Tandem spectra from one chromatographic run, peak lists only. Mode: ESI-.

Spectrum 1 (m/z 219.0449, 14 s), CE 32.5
strong (>30%): 181.0708
medium (5-30%): 59.0123 78.9577 89.0228 92.9265 101.0230 155.8524 163.0594 219.0452

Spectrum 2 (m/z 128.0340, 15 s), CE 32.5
strong (>30%): 128.0340
weak (<5%): 82.0283 84.0438

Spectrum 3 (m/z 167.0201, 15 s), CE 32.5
strong (>30%): 92.9265 124.0139 167.0200
medium (5-30%): 96.0189
weak (<5%): 69.0079 78.9576 85.0279 92.1019 97.0029 98.0343 108.9005 123.0301 142.0246

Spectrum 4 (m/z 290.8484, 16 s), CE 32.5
strong (>30%): 92.9265
medium (5-30%): 150.8855
weak (<5%): 94.9235 96.9205 116.9712 208.8445

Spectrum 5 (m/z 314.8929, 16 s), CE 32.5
strong (>30%): 92.9265
weak (<5%): 116.9710 150.8855

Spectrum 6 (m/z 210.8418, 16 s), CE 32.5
strong (>30%): 92.9266 94.9236
weak (<5%): 92.0997 101.0230 129.0540 152.8819

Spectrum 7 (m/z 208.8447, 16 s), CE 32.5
strong (>30%): 92.9265
medium (5-30%): 59.0123
weak (<5%): 71.0124 89.0228 101.0229 119.0336

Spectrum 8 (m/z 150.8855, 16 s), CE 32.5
strong (>30%): 92.9265
weak (<5%): 80.9637

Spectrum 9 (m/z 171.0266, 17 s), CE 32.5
strong (>30%): 89.0229
medium (5-30%): 59.0123 78.9574 96.9681
weak (<5%): 71.0124 73.0280 79.9558 94.9236 99.0799 107.0486 111.0799 127.0752 127.1114 153.0912

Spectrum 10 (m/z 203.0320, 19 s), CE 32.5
strong (>30%): 121.0282
medium (5-30%): 59.0123 145.0603 145.0968
weak (<5%): 92.0994 93.0956 116.0491

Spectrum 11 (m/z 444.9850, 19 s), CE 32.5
strong (>30%): 116.9711
medium (5-30%): 59.0123 141.0157
weak (<5%): 92.0995 92.9263 198.9748 280.8950 280.9777

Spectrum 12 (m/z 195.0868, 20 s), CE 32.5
strong (>30%): 59.0124 78.9576 96.9682
medium (5-30%): 75.0072 92.0978 92.1029 94.9236
weak (<5%): 113.0231

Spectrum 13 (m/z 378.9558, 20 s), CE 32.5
strong (>30%): 116.9711
medium (5-30%): 59.0124 92.9265 141.0156
weak (<5%): 57.9103 58.0568 94.9234 198.8920

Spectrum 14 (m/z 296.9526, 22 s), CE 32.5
strong (>30%): 92.9265 116.9711
medium (5-30%): 59.0123 78.9575 94.9235 96.9209 164.0992 222.1305

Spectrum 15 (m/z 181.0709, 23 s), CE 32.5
strong (>30%): 59.0124 71.0123 89.0229 101.0230 181.0709
medium (5-30%): 73.0280 83.0123 83.0236 85.0280 99.0049 113.0231 119.0337 131.0338 163.0602
weak (<5%): 55.0174 57.0330 72.9916 79.0286 81.0435 87.0071 96.9684 97.0281 98.9722 103.0383 115.0387 123.0551 143.0337 149.0444

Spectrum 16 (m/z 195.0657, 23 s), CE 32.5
strong (>30%): 96.9681 195.0655
medium (5-30%): 59.0124 75.0072 78.9575 83.0236 107.0852 167.0698
weak (<5%): 76.0443 79.0327 123.0801 124.0485 129.0179 140.9052

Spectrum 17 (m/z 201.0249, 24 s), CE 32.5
strong (>30%): 59.0124 78.9576
medium (5-30%): 118.9683 157.0345 201.0250
weak (<5%): 158.8920 159.0135 178.9053

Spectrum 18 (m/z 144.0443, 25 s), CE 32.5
strong (>30%): 144.0443
medium (5-30%): 61.9869
weak (<5%): 59.0123 60.0343 60.0373 94.9292 106.9083

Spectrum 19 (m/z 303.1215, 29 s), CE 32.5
strong (>30%): 221.1175 243.0996
medium (5-30%): 59.0123 177.1275
weak (<5%): 148.9604 261.1115

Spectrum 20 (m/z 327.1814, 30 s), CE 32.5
strong (>30%): 99.0437 131.0334 183.1371 219.1746 327.1823
medium (5-30%): 61.0309 115.0752 143.0128 167.1069 179.1056 194.0614 209.0937 281.1748 283.0421

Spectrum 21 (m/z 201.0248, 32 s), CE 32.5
strong (>30%): 59.0124
medium (5-30%): 78.9576 157.0345 201.0246
weak (<5%): 92.0999 118.9688 158.8920 159.0138 169.1552

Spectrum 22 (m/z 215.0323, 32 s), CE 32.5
strong (>30%): 147.0468
medium (5-30%): 53.9876 57.0623 167.9132

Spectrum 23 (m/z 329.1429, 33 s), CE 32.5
strong (>30%): 79.9558 329.1431
medium (5-30%): 283.0419 299.1320
weak (<5%): 176.1370

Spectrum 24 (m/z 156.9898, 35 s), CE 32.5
strong (>30%): 59.0124
medium (5-30%): 96.9679 113.0956
weak (<5%): 78.9575 113.9249 114.9323

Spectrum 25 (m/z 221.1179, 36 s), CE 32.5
strong (>30%): 59.0123 221.1176
medium (5-30%): 62.0638 72.9404 149.0955 177.1277

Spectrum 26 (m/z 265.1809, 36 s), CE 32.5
strong (>30%): 166.9737 221.1917
medium (5-30%): 69.0633 78.9574 87.8642 250.9102

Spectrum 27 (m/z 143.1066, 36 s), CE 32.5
strong (>30%): 143.1065
medium (5-30%): 59.0124 61.0166 85.0028
weak (<5%): 57.0331 60.0156 71.0489 83.0486 85.0281 85.1059 99.0801 115.9194 125.0594

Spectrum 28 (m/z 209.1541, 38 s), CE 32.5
strong (>30%): 209.1539
medium (5-30%): 59.0122 97.0644 151.0755 152.0827 176.8582
weak (<5%): 59.0883 80.0493

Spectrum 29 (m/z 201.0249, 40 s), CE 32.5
strong (>30%): 59.0124
medium (5-30%): 157.0346 201.0248
weak (<5%): 78.9576 158.8919 159.0138

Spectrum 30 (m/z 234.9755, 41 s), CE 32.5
strong (>30%): 59.0124
weak (<5%): 85.9358 86.0278 92.0998 148.9384 175.9617 190.9862 207.9512 234.9758

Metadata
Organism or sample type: Homo sapiens
Mass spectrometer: Thermo Q Exactive Orbitrap
Preparation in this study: 10 million reticulocytes extracted in cold MeOH:MeCN:H2O (5:3:2); UHPLC-MS on Thermo Q Exactive, positive and negative polarity, metabolomics and lipidomics; LipidSearch for lipids.
Method: lipidomics, negative mode
Extract: MeOH:MeCN:H2O (5:3:2)
Material: cultured CD34+-derived reticulocytes
Project: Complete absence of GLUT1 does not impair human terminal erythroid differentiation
